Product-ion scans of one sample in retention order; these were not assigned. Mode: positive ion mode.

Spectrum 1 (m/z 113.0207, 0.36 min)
m/z	intensité (%)
95.005	7
113.023	100

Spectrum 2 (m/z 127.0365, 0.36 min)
m/z	intensité (%)
84.080	7
84.959	4
86.060	7
127.037	100

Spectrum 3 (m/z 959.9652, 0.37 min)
m/z	intensité (%)
132.987	15
203.056	23
226.040	17
342.920	17
372.936	15
428.893	17
442.954	16
454.930	18
456.919	15
457.890	17
475.989	20
603.390	18
627.006	16
704.741	17
757.708	14
791.407	21
872.041	17
901.802	17
922.006	40
943.963	16
957.988	21
959.976	100

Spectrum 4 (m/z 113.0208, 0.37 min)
m/z	intensité (%)
86.073	12
99.010	8
113.021	100

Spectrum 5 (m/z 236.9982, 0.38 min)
m/z	intensité (%)
86.097	7
98.999	5
103.011	13
104.970	7
118.941	6
132.101	14
132.986	36
135.005	7
147.003	5
147.038	5
162.976	5
163.028	5
163.152	5
176.979	13
191.982	6
194.950	6
200.907	6
208.974	8
209.071	5
218.983	5
234.990	5
236.998	100

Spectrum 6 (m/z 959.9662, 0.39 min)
m/z	intensité (%)
138.908	22
185.946	18
207.920	15
229.922	15
234.924	15
272.862	24
359.025	15
405.041	17
452.940	21
485.914	15
601.982	15
616.470	15
662.853	15
663.949	17
725.827	16
779.347	16
789.987	19
807.998	28
810.859	23
839.982	18
922.008	36
959.967	100

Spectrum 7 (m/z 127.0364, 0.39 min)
m/z	intensité (%)
83.044	5
84.082	6
84.960	25
99.045	9
102.968	7
127.035	100

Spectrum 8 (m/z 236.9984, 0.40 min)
m/z	intensité (%)
86.094	5
90.947	5
95.016	6
103.012	4
126.982	4
132.094	5
132.987	45
147.004	11
147.035	6
149.017	11
162.966	5
162.997	6
164.987	5
171.034	5
175.003	5
190.990	4
191.013	7
208.971	5
219.056	4
235.085	4
235.169	5
237.001	100

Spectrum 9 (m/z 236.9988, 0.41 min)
m/z	intensité (%)
83.019	6
87.098	8
96.958	8
103.013	35
132.099	13
132.984	72
136.046	9
146.058	18
146.999	8
152.993	21
156.965	9
156.987	8
161.997	6
167.950	7
174.025	10
174.997	23
176.030	8
177.055	8
190.994	14
194.945	8
212.959	15
237.000	100

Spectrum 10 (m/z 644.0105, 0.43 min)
m/z	intensité (%)
142.948	6
149.020	6
154.966	10
204.062	7
218.047	9
234.973	6
261.800	6
282.971	7
288.935	6
289.938	6
344.107	12
378.046	7
412.995	6
438.886	7
451.009	6
451.984	6
462.154	6
478.987	8
480.934	7
508.788	6
515.043	6
644.011	100

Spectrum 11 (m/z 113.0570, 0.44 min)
m/z	intensité (%)
87.055	10
97.029	10
100.941	4
113.058	100

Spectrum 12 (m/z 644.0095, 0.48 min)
m/z	intensité (%)
159.024	7
164.923	10
182.075	8
203.048	14
218.924	10
226.045	21
243.016	9
246.076	12
283.991	8
318.131	10
354.081	11
386.927	10
388.040	14
405.124	10
414.032	13
414.071	9
484.013	11
496.025	9
545.939	8
551.059	9
588.990	9
644.008	100

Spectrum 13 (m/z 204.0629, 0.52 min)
m/z	intensité (%)
87.041	6
100.119	4
113.057	60
114.947	5
114.987	7
118.938	10
130.049	6
130.976	5
134.976	4
136.949	5
140.017	6
144.920	5
149.008	5
149.020	7
158.971	9
161.030	6
175.960	4
176.981	13
179.019	5
188.042	5
194.998	4
204.065	100

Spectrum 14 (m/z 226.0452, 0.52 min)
m/z	intensité (%)
84.962	11
109.098	7
113.964	22
120.080	64
121.103	19
122.073	8
142.084	16
161.002	13
165.079	13
166.083	20
166.101	17
169.126	25
181.003	13
185.041	17
199.056	9
206.981	10
207.055	11
207.136	19
208.049	15
226.046	100

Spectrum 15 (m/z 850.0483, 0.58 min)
m/z	intensité (%)
175.128	8
203.048	7
204.062	6
212.916	6
236.959	12
245.942	6
303.052	6
319.927	11
320.914	7
328.972	7
355.064	8
368.845	8
386.895	6
387.963	6
388.996	6
411.936	9
497.900	7
523.958	7
633.115	6
808.002	100
808.997	24
809.056	7

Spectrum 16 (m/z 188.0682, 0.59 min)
m/z	intensité (%)
83.021	8
84.960	57
86.960	12
96.945	10
112.955	9
125.987	10
127.039	16
127.049	18
127.073	10
134.962	8
144.000	8
147.050	8
154.913	12
159.032	9
159.093	7
163.023	10
179.022	10
181.955	8
183.062	9
183.110	10
184.028	8
188.065	100

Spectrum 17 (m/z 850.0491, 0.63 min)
m/z	intensité (%)
93.933	7
153.992	5
164.916	4
165.942	4
236.963	8
243.944	6
247.001	4
337.916	4
388.971	5
412.930	5
430.029	4
460.868	4
460.978	6
465.114	5
487.904	5
669.955	5
675.967	7
698.338	6
807.738	6
807.998	100
808.998	21
850.042	26

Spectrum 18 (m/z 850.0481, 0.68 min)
m/z	intensité (%)
153.937	5
169.956	5
175.992	5
216.950	5
227.928	5
246.993	5
248.924	7
249.896	5
269.926	5
299.924	5
315.930	6
317.937	5
359.936	7
452.927	5
453.947	5
508.363	7
563.975	7
613.849	5
807.120	6
808.002	100
809.002	17
850.050	17

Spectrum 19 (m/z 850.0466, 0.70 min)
m/z	intensité (%)
132.024	5
153.984	5
175.992	8
243.942	6
245.934	12
247.933	6
249.896	5
250.919	5
267.012	6
319.943	10
323.914	5
364.953	5
372.993	5
431.946	6
633.950	5
635.671	6
655.971	5
675.974	15
807.271	6
808.001	100
808.993	7
850.055	6

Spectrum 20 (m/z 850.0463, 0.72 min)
m/z	intensité (%)
133.979	5
161.017	7
175.991	5
185.952	6
215.968	5
228.966	6
245.939	7
248.915	7
268.939	5
361.955	5
450.942	5
451.981	5
461.926	7
549.931	5
676.008	5
676.058	5
693.986	7
696.850	5
807.918	7
808.000	100
809.001	17
810.006	12

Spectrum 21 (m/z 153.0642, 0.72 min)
m/z	intensité (%)
91.040	8
93.032	8
95.014	8
126.058	7
128.984	12
133.921	5
135.097	5
136.039	12
153.064	100

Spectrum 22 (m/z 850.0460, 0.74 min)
m/z	intensité (%)
154.993	8
155.979	6
175.989	4
209.136	6
212.918	5
227.923	8
245.937	5
246.928	9
270.979	5
319.936	8
320.914	6
415.743	5
482.001	5
493.958	6
503.072	7
580.088	5
631.005	5
655.967	6
675.987	12
808.000	100
809.004	16
850.039	29

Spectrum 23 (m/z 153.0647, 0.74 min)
m/z	intensité (%)
94.072	5
108.978	6
110.035	6
110.063	6
122.040	5
130.010	3
136.044	3
153.065	100

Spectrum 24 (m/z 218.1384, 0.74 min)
m/z	intensité (%)
84.958	13
85.029	40
86.095	6
90.948	8
95.081	8
114.982	6
115.037	6
125.003	9
134.975	5
135.943	7
141.959	8
145.054	7
153.001	7
159.066	27
161.067	16
171.968	6
174.995	7
176.984	19
197.005	4
198.956	4
203.089	9
218.137	100

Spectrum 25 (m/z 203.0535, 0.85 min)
m/z	intensité (%)
84.957	39
88.931	11
98.987	12
113.954	14
118.944	23
120.939	12
130.966	11
136.951	12
141.959	49
145.018	15
145.068	36
146.024	15
154.964	11
157.980	14
159.969	100
160.969	19
161.971	12
162.007	11
163.032	11
176.003	12
177.981	12
179.005	18

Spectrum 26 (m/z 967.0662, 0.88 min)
m/z	intensité (%)
181.082	12
210.040	15
229.919	12
239.101	16
249.949	20
251.164	15
339.950	14
348.982	16
435.965	14
454.931	18
486.663	13
506.106	13
521.859	15
526.601	14
564.972	15
566.928	15
607.650	12
633.983	14
789.986	16
922.008	100
923.013	22
924.471	16

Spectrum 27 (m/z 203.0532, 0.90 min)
m/z	intensité (%)
84.960	49
102.967	18
113.016	11
113.965	12
116.944	11
118.941	64
130.007	15
132.102	11
136.954	28
141.959	62
145.055	12
158.008	12
159.970	100
160.085	12
160.966	11
163.029	18
164.027	11
179.003	26
181.035	33
185.984	14
192.895	12
203.052	66

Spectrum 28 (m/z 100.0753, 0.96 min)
m/z	intensité (%)
82.065	10
90.946	10
100.075	100

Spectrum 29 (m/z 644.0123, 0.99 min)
m/z	intensité (%)
137.047	18
164.908	13
166.055	6
186.978	9
192.993	7
228.252	11
229.981	13
247.021	12
308.126	6
355.867	13
393.871	13
402.133	7
409.107	11
471.815	16
479.054	7
480.874	14
528.047	10
539.842	12
549.793	6
607.879	9
629.842	7
644.009	100

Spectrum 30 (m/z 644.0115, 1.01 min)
m/z	intensité (%)
117.052	9
175.050	12
210.045	18
281.996	8
291.068	6
343.009	12
350.862	8
373.941	9
425.034	16
478.087	9
482.437	9
488.191	10
506.062	12
520.919	10
528.842	5
530.088	7
552.007	5
644.007	100

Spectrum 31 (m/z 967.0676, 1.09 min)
m/z	intensité (%)
203.050	9
210.050	24
239.095	8
262.958	9
275.972	8
389.864	8
449.796	8
451.465	11
529.155	11
530.998	8
542.786	8
543.951	8
565.958	9
645.850	8
674.418	9
678.963	7
708.427	8
921.920	11
922.016	100
923.008	9
924.015	8
924.091	7

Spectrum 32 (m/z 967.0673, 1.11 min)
m/z	intensité (%)
188.070	10
207.030	11
210.051	20
238.960	8
247.930	12
358.964	16
391.988	9
409.839	8
429.861	10
431.927	7
488.146	11
496.265	10
506.747	9
540.892	10
600.036	8
745.949	9
774.523	8
789.981	16
901.785	7
922.022	100
923.031	17
924.040	10

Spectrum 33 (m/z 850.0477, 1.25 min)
m/z	intensité (%)
132.993	6
184.046	6
210.046	6
227.918	7
228.905	7
235.947	6
245.944	9
250.916	9
259.947	6
317.938	6
348.043	6
359.959	9
431.762	7
551.019	6
675.980	16
695.975	6
756.295	9
757.884	7
808.003	100
808.962	9
808.996	9
850.058	30

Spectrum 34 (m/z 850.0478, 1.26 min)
m/z	intensité (%)
153.986	4
227.930	5
266.932	5
319.933	6
523.951	6
602.049	4
644.026	5
739.505	5
794.876	5
808.001	100
809.003	11
850.039	23

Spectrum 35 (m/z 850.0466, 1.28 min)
m/z	intensité (%)
209.949	5
228.908	5
232.922	5
236.966	6
238.957	5
245.943	5
248.912	5
320.911	5
374.847	5
404.250	6
451.950	5
498.029	5
543.961	5
578.875	5
583.964	6
596.495	7
658.050	6
675.964	8
807.821	7
807.996	100
809.004	24
850.046	31

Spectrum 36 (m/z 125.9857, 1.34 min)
m/z	intensité (%)
84.959	100
113.018	9

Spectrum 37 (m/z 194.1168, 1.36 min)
m/z	intensité (%)
103.052	8
119.002	7
121.028	7
135.042	15
151.123	9
151.946	16
152.946	10
152.995	7
153.937	9
164.976	13
165.942	14
167.966	12
170.960	9
172.979	13
177.128	8
178.069	14
191.004	10
194.119	100

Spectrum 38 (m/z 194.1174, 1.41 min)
m/z	intensité (%)
110.103	25
111.007	45
116.992	29
120.044	25
128.984	29
135.046	100
136.046	61
136.953	34
152.105	41
166.985	25
168.949	27
170.974	21
174.992	23
175.996	32
176.080	46
177.897	43
178.020	38
182.085	45
183.059	51

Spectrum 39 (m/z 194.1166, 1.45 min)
m/z	intensité (%)
83.061	12
86.098	14
120.042	35
121.028	10
123.019	18
132.986	17
133.029	12
135.043	100
137.024	11
137.055	5
147.042	19
148.983	17
150.053	11
156.955	16
161.072	14
163.090	12
170.913	11
170.972	14
175.027	10
180.037	14
184.955	9
194.116	100

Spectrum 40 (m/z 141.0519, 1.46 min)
m/z	intensité (%)
78.941	17
79.018	25
83.044	11
88.022	100
89.935	12
96.971	9
97.970	20
97.991	10
99.079	23
107.050	8
113.959	7
116.006	15
123.082	11
129.042	8
130.112	15
138.047	28
141.051	62

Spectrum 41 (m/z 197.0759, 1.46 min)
m/z	intensité (%)
74.976	13
83.048	15
97.025	13
105.042	25
121.027	11
121.040	12
124.037	15
126.998	13
129.022	29
137.062	11
146.063	33
146.984	17
147.048	26
155.049	14
156.054	100
161.057	14
162.968	12
164.005	13
174.961	18
179.126	12
190.998	15
193.042	27

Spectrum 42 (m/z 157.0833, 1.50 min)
m/z	intensité (%)
110.069	6
114.982	4
117.933	3
130.014	7
130.065	4
132.082	14
139.077	10
141.096	6
149.978	5
154.802	3
157.085	100

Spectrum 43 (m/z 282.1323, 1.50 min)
m/z	intensité (%)
88.040	4
95.085	6
99.045	8
115.063	11
117.056	7
120.080	5
130.051	9
130.067	5
150.079	4
155.084	4
160.081	4
182.097	5
188.070	5
200.108	4
218.121	23
236.980	4
246.113	11
264.123	100
265.118	10
266.125	5

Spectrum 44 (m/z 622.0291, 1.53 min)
m/z	intensité (%)
85.023	2
125.989	4
146.056	3
205.096	6
229.922	3
244.925	3
245.938	3
249.984	3
269.938	5
274.934	3
287.951	3
333.946	4
351.967	5
415.969	4
453.147	3
470.033	3
475.995	5
477.988	11
540.000	12
543.054	3
558.046	3
622.030	100

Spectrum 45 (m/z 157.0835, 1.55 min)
m/z	intensité (%)
85.062	2
110.071	6
112.008	7
115.051	2
115.967	7
117.034	3
125.004	4
132.081	17
133.029	2
133.058	3
134.014	5
138.005	4
139.053	5
157.085	100

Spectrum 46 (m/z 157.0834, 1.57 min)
m/z	intensité (%)
97.006	15
115.956	8
116.928	8
117.057	31
125.006	19
125.024	17
126.888	7
127.164	11
130.064	28
132.080	36
139.079	11
142.063	32
144.996	16
154.000	12
157.083	100

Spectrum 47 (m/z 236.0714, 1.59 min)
m/z	intensité (%)
84.960	15
86.093	11
120.070	4
130.066	14
164.988	7
173.081	11
176.937	7
178.059	5
189.080	15
190.121	14
194.933	8
201.115	9
205.082	10
206.068	9
208.065	9
213.920	4
236.069	100

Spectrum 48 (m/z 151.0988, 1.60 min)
m/z	intensité (%)
108.082	4
120.078	5
121.089	6
122.096	3
123.099	3
128.020	3
136.075	60
137.082	5
151.099	100

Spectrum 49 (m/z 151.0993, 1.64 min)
m/z	intensité (%)
88.955	10
89.059	12
90.045	17
91.055	9
120.082	23
122.092	12
129.020	43
132.049	32
133.006	14
135.048	10
135.063	17
135.117	16
136.075	22
137.077	14
138.031	22
140.923	6
141.029	16
146.033	17
149.151	8
151.099	100

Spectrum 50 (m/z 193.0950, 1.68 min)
m/z	intensité (%)
85.065	11
99.003	6
108.986	7
121.026	9
131.993	7
134.065	5
134.989	10
135.048	26
144.062	10
146.030	8
148.938	9
149.073	10
150.061	9
151.940	8
158.998	8
193.098	100

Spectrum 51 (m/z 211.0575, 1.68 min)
m/z	intensité (%)
113.054	6
126.961	4
127.002	7
127.058	5
136.076	9
143.999	4
144.964	5
149.060	6
151.101	13
162.014	7
168.946	5
170.917	3
172.984	6
177.091	10
179.918	3
181.069	6
182.040	3
186.968	7
188.997	6
196.115	6
198.078	5
211.058	100

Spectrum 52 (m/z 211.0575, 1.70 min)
m/z	intensité (%)
107.038	4
108.989	3
110.976	4
115.007	4
116.964	4
120.077	4
138.075	4
150.089	3
152.997	4
155.000	4
164.037	4
167.976	3
169.042	10
175.094	3
180.073	5
182.998	4
186.986	5
187.017	4
194.122	3
199.006	4
199.074	4
211.058	100

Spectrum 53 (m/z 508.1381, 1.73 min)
m/z	intensité (%)
90.051	8
122.092	12
135.057	14
136.076	38
150.095	12
151.098	50
175.032	10
180.048	30
181.047	9
187.070	9
198.057	100
199.058	11
200.055	10
258.953	8
299.023	8
311.087	10
322.170	8
351.081	8
409.068	9
494.117	8
498.668	9
508.132	45

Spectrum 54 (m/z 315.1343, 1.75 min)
m/z	intensité (%)
97.066	9
127.075	11
128.951	9
137.059	10
154.067	10
159.069	18
176.093	14
203.000	8
210.097	18
211.093	13
212.095	15
216.121	16
226.114	11
235.160	8
252.105	23
255.111	11
256.099	9
265.070	12
280.089	13
295.028	9
313.138	13
315.136	100

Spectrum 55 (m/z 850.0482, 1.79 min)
m/z	intensité (%)
80.945	8
209.976	7
227.926	8
228.909	15
230.924	11
339.941	8
358.995	7
360.948	7
451.016	7
556.936	7
563.957	12
609.048	7
644.841	7
675.979	13
678.269	7
696.049	8
720.872	8
728.065	9
807.056	7
807.995	100
808.995	11
850.053	24

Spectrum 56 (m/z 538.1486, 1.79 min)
m/z	intensité (%)
136.075	65
150.091	25
151.100	45
165.067	12
168.100	34
179.979	11
180.047	25
195.024	23
198.061	100
199.059	10
200.061	15
247.083	10
279.035	12
341.100	14
366.885	11
439.022	10
451.491	10
485.491	12
501.716	12
507.503	17
536.066	10
538.152	12

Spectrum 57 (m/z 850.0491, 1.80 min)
m/z	intensité (%)
127.044	5
229.108	5
269.933	4
295.132	5
324.929	5
370.969	6
599.580	4
807.999	100
808.993	14
809.046	5
850.049	21

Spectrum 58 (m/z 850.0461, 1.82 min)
m/z	intensité (%)
227.926	10
228.910	10
233.979	7
240.872	8
245.939	7
319.925	9
390.945	6
431.943	8
451.953	9
471.960	9
472.881	7
543.959	13
571.981	7
604.911	7
620.004	8
629.888	8
662.890	7
807.930	9
808.004	100
809.001	17
810.017	7
850.042	35

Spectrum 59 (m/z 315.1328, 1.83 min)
m/z	intensité (%)
83.084	31
91.927	31
162.089	29
172.985	29
183.097	39
209.096	35
210.091	59
212.109	44
226.113	37
227.155	37
236.055	48
236.110	40
240.099	100
241.132	42
244.129	46
246.046	45
254.112	29
275.252	37
282.110	40
296.150	39
297.118	33
313.127	40

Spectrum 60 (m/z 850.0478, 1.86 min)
m/z	intensité (%)
136.014	8
195.108	9
212.916	13
283.898	9
297.933	9
299.136	9
299.925	8
331.947	9
362.157	8
474.969	10
525.928	9
550.018	9
581.060	8
614.987	8
635.970	8
675.982	11
684.831	9
808.003	100
808.994	31
810.019	16
817.211	8
850.044	32

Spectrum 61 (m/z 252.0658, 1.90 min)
m/z	intensité (%)
93.056	41
100.074	24
102.091	29
121.992	15
125.973	23
138.065	26
157.038	34
159.039	17
180.062	32
181.033	27
183.998	33
195.086	100
205.016	23
209.109	17
210.973	23
223.073	21
229.765	20
230.111	25
232.070	24
234.022	19
234.049	22
241.075	34

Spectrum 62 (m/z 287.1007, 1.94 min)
m/z	intensité (%)
87.045	8
104.075	11
144.994	9
153.090	10
158.972	12
159.042	10
165.050	11
166.088	12
189.093	9
195.092	12
202.106	10
204.037	8
216.055	8
229.210	8
236.086	11
255.159	11
256.049	13
270.071	9
271.082	9
277.061	9
278.175	16
287.104	100

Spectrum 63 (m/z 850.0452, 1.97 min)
m/z	intensité (%)
209.944	8
247.928	11
254.973	9
256.996	8
283.181	7
319.931	11
369.925	6
391.962	8
550.609	7
552.363	7
646.062	8
662.986	7
675.984	31
690.007	8
695.991	8
807.304	7
808.005	100
809.020	28
845.729	8
847.457	7
847.533	11
850.046	12

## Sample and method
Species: Homo sapiens
Acquired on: maXis 4G
Preparation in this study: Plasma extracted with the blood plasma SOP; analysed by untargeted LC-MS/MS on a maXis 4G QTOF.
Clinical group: liver cirrhosis
Material: blood plasma
Study: Nobel twin study blood plasma
